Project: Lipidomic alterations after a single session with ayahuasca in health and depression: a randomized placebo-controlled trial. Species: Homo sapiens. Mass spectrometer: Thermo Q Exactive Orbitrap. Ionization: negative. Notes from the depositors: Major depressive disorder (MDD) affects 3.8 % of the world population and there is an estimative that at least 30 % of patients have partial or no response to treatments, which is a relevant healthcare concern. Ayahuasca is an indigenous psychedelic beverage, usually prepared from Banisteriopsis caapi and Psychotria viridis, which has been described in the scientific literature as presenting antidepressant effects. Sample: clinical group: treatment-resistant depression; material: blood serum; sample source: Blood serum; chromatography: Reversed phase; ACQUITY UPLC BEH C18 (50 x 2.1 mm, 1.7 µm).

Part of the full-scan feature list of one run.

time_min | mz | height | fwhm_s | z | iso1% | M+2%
0.98 | 209.067 | 8.8e4 | 6 | - | - | -
0.98 | 283.029 | 8.1e4 | 22 | - | - | -
0.99 | 297.153 | 4.7e5 | 7 | 1 | 23 | -
0.99 | 467.192 | 2.5e5 | 6 | - | - | -
0.99 | 135.031 | 1.4e5 | 3 | - | - | -
0.99 | 208.985 | 1.3e5 | 3 | - | - | -
0.99 | 169.123 | 1.2e5 | 14 | - | - | -
0.99 | 113.061 | 9.4e4 | 12 | - | - | -
0.99 | 666.059 | 8.5e4 | 4 | - | - | -
1.01 | 358.945 | 3.3e5 | 27 | - | - | -
1.01 | 217.048 | 2.5e5 | 6 | - | - | -
1.01 | 407.171 | 1.4e5 | 4 | - | - | -
1.01 | 125.043 | 1.2e5 | 96 | - | - | -
1.01 | 183.033 | 9.4e4 | 32 | - | - | -
1.02 | 181.072 | 2.1e5 | 6 | - | - | -
1.02 | 433.208 | 1.5e5 | 5 | - | - | -
1.02 | 818.583 | 1.0e5 | 20 | - | - | -
1.02 | 329.160 | 1.0e5 | 23 | - | - | -
1.02 | 213.056 | 1.0e5 | 4 | - | - | -
1.02 | 283.119 | 1.0e5 | 5 | - | - | -
1.03 | 136.017 | 3.3e5 | 5 | - | - | -
1.03 | 309.174 | 2.2e5 | 4 | - | - | -
1.03 | 146.960 | 1.8e5 | 5 | - | - | -
1.03 | 313.080 | 1.2e5 | 3 | - | - | -
1.03 | 500.916 | 1.2e5 | 23 | - | - | -
1.03 | 345.015 | 1.1e5 | 20 | - | - | -
1.03 | 387.202 | 9.2e4 | 37 | - | - | -
1.03 | 219.045 | 9.2e4 | 6 | - | - | -
1.03 | 139.023 | 8.3e4 | 34 | - | - | -
1.03 | 364.951 | 8.2e4 | 9 | - | - | -
1.04 | 277.108 | 3.6e5 | 4 | - | - | -
1.04 | 135.045 | 2.4e5 | 13 | - | - | -
1.04 | 144.028 | 2.2e5 | 7 | - | - | -
1.04 | 411.158 | 1.7e5 | 4 | - | - | -
1.04 | 467.312 | 1.5e5 | 10 | - | - | -
1.04 | 438.177 | 1.4e5 | 4 | - | - | -
1.04 | 262.069 | 1.1e5 | 6 | - | - | -
1.04 | 371.170 | 9.5e4 | 32 | - | - | -
1.04 | 128.005 | 9.4e4 | 31 | - | - | -
1.06 | 514.324 | 2.6e5 | 5 | - | - | -
